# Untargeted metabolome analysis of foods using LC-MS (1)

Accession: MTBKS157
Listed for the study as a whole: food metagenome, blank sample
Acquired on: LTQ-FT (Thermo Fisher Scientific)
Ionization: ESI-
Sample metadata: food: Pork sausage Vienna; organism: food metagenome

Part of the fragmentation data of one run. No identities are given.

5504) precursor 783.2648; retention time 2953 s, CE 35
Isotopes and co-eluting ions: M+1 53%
253.896 13
305.967 100
435.067 6
476.156 29
489.343 7
510.196 7
528.992 6
531.071 15
533.189 38
582.919 22
607.572 12
620.158 9
637.551 15
647.433 44
654.388 5
686.632 25
708.466 44
725.979 20
734.940 24
738.877 47
739.539 23
744.947 46
750.242 8
751.491 33
760.413 17
765.168 46

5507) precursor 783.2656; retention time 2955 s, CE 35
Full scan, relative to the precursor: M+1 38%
306.174 98
307.327 7
331.090 12
475.356 20
476.463 90
491.687 7
510.244 37
525.208 22
531.551 13
573.175 6
581.293 6
603.015 17
646.389 24
664.403 10
693.034 18
694.464 22
696.339 10
709.690 24
717.168 22
721.448 16
723.238 7
736.874 100
739.270 38
750.530 7
758.385 23
760.975 31
764.449 56
765.286 19

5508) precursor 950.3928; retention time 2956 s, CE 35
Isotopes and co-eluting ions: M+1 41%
774.439 6
914.515 6
932.360 100

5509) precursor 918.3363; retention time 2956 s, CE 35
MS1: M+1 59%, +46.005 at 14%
306.172 19
544.255 12
769.927 14
772.558 5
789.119 19
797.927 13
820.149 8
826.844 11
842.120 16
856.525 14
860.866 19
873.436 25
886.104 11
899.894 4
900.754 13
903.429 100

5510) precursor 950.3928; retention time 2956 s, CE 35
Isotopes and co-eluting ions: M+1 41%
605.330 5
775.410 5
932.471 48
933.444 100

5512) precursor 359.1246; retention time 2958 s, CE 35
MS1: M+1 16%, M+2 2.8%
315.182 100

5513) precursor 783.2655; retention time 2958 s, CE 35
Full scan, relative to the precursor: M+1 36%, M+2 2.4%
306.179 100
441.509 4
531.327 7
633.431 7
682.097 5
693.192 5
699.164 9
708.950 5
710.521 5
720.324 7
730.270 5
736.995 15
756.610 16
761.499 24
773.778 7

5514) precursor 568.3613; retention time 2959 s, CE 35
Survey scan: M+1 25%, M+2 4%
508.392 100

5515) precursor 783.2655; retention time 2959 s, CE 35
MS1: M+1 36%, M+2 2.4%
255.089 15
306.296 59
307.238 39
362.175 9
476.132 14
477.251 7
486.142 7
556.037 7
573.921 9
579.106 6
611.106 15
648.207 12
652.157 8
653.550 10
701.390 6
706.334 15
721.396 11
736.102 22
737.940 22
741.090 31
750.375 7
752.677 34
762.532 100
765.519 7
766.175 22
766.828 15
774.534 22

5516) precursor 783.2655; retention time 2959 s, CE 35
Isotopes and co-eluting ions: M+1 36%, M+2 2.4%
306.133 50
308.198 22
460.345 6
478.198 17
531.284 6
609.363 30
633.166 8
646.994 6
648.022 9
657.500 13
662.407 5
668.023 5
692.464 18
694.953 5
697.898 9
727.138 16
739.169 42
741.583 20
746.695 5
747.739 9
748.643 7
749.373 21
761.587 25
763.034 6
763.775 14
766.354 17
767.352 100
768.220 8

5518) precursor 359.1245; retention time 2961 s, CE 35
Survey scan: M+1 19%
315.146 100
341.271 5

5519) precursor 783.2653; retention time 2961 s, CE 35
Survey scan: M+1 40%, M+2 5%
301.949 26
306.145 62
307.149 100
346.073 4
361.195 11
418.317 9
437.161 44
477.429 43
510.323 27
520.905 11
580.199 5
587.451 15
615.165 6
622.898 48
654.251 12
669.435 7
695.621 5
709.175 7
737.765 69
738.573 18
739.316 12
740.806 24
749.345 48
752.186 30
753.857 21
765.479 52
767.021 12
769.515 8

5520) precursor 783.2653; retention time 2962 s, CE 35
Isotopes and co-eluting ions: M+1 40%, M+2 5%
306.151 100
306.900 14
308.092 12
365.851 8
393.028 14
436.904 11
437.794 8
466.042 7
521.206 11
535.680 12
540.515 23
589.627 10
629.030 14
660.145 16
667.131 6
669.262 6
677.293 6
678.990 9
683.727 6
696.370 11
697.632 13
725.812 36
738.925 64
748.672 33
750.487 45
762.586 13
766.728 95
768.297 13

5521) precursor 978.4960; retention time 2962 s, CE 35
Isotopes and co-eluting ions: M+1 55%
770.454 13
960.481 100

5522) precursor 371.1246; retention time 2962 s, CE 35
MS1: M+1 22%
327.251 100
353.216 6

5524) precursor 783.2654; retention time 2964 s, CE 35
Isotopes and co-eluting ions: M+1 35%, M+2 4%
306.147 17
307.261 9
338.884 11
388.462 7
389.238 10
416.079 10
419.304 13
476.451 42
500.023 5
544.981 22
545.873 8
577.429 6
622.432 30
654.409 41
678.984 13
705.775 6
721.784 100
723.240 6
738.256 7
739.967 19
744.114 6
746.006 16
748.330 15
756.494 18
762.556 42
766.056 69

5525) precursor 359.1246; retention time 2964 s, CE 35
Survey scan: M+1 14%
315.214 100
341.072 7

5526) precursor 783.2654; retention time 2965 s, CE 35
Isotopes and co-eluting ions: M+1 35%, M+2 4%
306.049 84
308.196 18
417.511 23
427.436 38
478.285 7
502.405 10
508.251 17
541.000 11
610.419 15
611.490 16
618.551 24
631.739 5
655.440 37
673.905 10
676.994 8
746.053 41
762.750 37
767.178 100
769.427 8
780.986 6

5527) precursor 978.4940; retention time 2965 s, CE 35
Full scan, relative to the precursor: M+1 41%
770.395 19
930.568 4
960.463 100

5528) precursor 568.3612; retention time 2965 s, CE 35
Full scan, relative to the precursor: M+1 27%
508.440 100
509.495 45

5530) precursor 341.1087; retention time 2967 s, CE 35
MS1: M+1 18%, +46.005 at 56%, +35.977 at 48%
100.910 11
113.012 20
118.959 17
130.867 6
143.031 22
149.045 6
160.965 22
178.977 100
323.065 5

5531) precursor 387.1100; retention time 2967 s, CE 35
341.118 100

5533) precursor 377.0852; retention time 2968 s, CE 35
161.016 17
179.029 11
215.029 8
280.766 7
333.124 4
341.227 100
359.287 9

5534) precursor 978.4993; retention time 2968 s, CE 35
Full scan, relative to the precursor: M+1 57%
740.639 8
752.362 5
770.378 12
930.288 4
960.449 100

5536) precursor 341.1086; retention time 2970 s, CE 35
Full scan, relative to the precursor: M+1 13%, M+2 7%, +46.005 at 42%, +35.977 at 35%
100.920 4
112.985 15
118.973 15
130.973 8
142.941 16
148.935 6
161.035 19
178.897 100
280.988 11
297.111 8
305.114 8
323.088 19

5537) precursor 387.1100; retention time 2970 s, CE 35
341.191 100

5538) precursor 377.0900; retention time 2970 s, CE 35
161.040 22
178.974 8
215.069 7
280.884 6
319.163 5
331.120 7
341.124 100
359.127 8
360.207 4

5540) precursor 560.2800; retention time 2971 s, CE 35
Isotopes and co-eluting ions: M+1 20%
284.235 8
302.249 13
508.467 5
530.445 100
542.441 22

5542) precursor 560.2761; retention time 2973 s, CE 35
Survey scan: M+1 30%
302.193 15
530.388 100
542.350 19

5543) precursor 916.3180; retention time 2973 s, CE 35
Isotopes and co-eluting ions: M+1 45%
625.320 4
754.136 5
836.215 4
885.383 25
886.094 21
891.583 6
893.597 6
898.187 22
900.631 100
901.575 36

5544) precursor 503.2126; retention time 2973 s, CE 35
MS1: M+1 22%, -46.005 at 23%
457.196 100
485.019 4

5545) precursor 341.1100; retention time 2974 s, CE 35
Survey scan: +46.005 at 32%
118.949 8
137.111 8
142.917 20
149.084 7
153.034 11
161.066 13
166.017 4
172.980 6
178.935 23
186.966 10
191.160 6
214.951 6
219.908 6
235.085 16
252.982 22
266.827 9
279.205 10
296.836 34
299.259 4
304.952 22
306.973 5
309.217 4
323.300 100
326.305 15

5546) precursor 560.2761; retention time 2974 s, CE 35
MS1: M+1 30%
302.136 13
530.359 100
531.302 36
542.392 19
543.414 11

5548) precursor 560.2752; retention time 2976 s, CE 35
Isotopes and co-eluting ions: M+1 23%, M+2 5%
302.157 13
508.600 6
530.347 100
542.297 17

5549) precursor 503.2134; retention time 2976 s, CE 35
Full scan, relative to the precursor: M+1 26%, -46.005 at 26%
457.225 100
484.726 4

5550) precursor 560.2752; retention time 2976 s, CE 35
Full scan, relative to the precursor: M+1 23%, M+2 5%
302.205 18
303.186 5
530.308 100
531.366 35
542.518 11
543.418 11

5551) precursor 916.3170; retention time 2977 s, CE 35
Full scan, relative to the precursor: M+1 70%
384.253 19
531.088 10
552.355 10
587.262 14
610.433 21
676.175 7
797.181 55
802.295 32
819.198 12
826.901 34
829.009 11
830.902 45
837.606 7
841.077 18
854.262 16
855.738 19
873.551 48
879.671 20
881.148 22
887.019 52
898.353 53
899.401 51
901.554 100

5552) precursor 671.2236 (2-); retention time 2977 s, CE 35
326.147 81
344.189 100
352.284 5
492.288 6
498.906 6
505.080 11
509.197 7
531.206 21
556.382 8
574.943 4
578.470 5
581.086 10
611.074 5
624.992 7
638.513 23
653.315 51
672.789 5
948.398 6

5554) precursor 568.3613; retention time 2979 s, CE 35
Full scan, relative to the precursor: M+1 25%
508.405 100

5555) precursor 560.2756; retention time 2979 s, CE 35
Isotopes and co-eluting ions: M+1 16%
302.216 17
530.383 100
531.435 49
542.364 25
543.373 8

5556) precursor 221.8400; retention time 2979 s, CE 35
100.883 14
144.126 4
161.870 4
176.077 6
177.176 19
178.031 13
179.134 6
185.006 4
192.911 10
195.836 5
203.007 46
203.797 100
205.057 12

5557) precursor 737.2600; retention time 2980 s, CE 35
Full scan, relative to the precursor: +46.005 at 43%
253.261 6
290.083 19
517.191 21
517.934 19
582.357 6
612.798 13
623.499 53
646.695 5
663.621 7
673.331 7
677.900 36
679.176 10
690.657 21
691.599 41
693.250 40
699.631 8
718.926 100
727.394 68

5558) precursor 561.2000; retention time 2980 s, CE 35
302.334 16
530.336 100
531.435 33
542.407 23
543.442 5

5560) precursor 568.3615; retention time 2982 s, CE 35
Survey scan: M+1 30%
508.397 100

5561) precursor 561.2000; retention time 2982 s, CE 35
302.228 14
303.179 5
530.332 100
531.300 28
542.363 21
543.389 4

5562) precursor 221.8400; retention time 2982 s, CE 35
139.030 7
161.061 6
174.861 24
178.035 22
179.210 8
186.833 6
193.066 11
203.832 100
205.057 6
206.252 10

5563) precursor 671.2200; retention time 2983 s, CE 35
256.304 5
326.207 48
327.997 4
344.231 100
481.198 6
490.726 5
495.263 15
502.125 7
505.190 8
517.377 8
519.180 5
522.296 5
531.082 8
611.315 7
648.964 16
653.012 26
653.619 7

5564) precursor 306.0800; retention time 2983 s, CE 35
128.097 9
143.094 20
159.989 5
210.048 15
221.087 6
254.045 77
262.258 16
267.965 4
270.133 7
272.149 100
287.259 36
288.136 75

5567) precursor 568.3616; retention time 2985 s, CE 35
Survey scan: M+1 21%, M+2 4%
508.355 100
509.356 57

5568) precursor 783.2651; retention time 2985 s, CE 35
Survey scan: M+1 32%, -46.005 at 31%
306.189 100
351.107 20
432.024 11
476.404 10
532.378 13
534.334 14
549.287 9
556.616 12
564.818 7
589.554 6
631.956 11
664.389 44
684.810 42
739.082 38
740.754 10
742.501 30
744.958 8
751.398 53
755.981 12
764.816 69
767.648 30

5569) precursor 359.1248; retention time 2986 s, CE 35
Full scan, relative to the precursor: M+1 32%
313.100 4
315.272 100
341.188 10
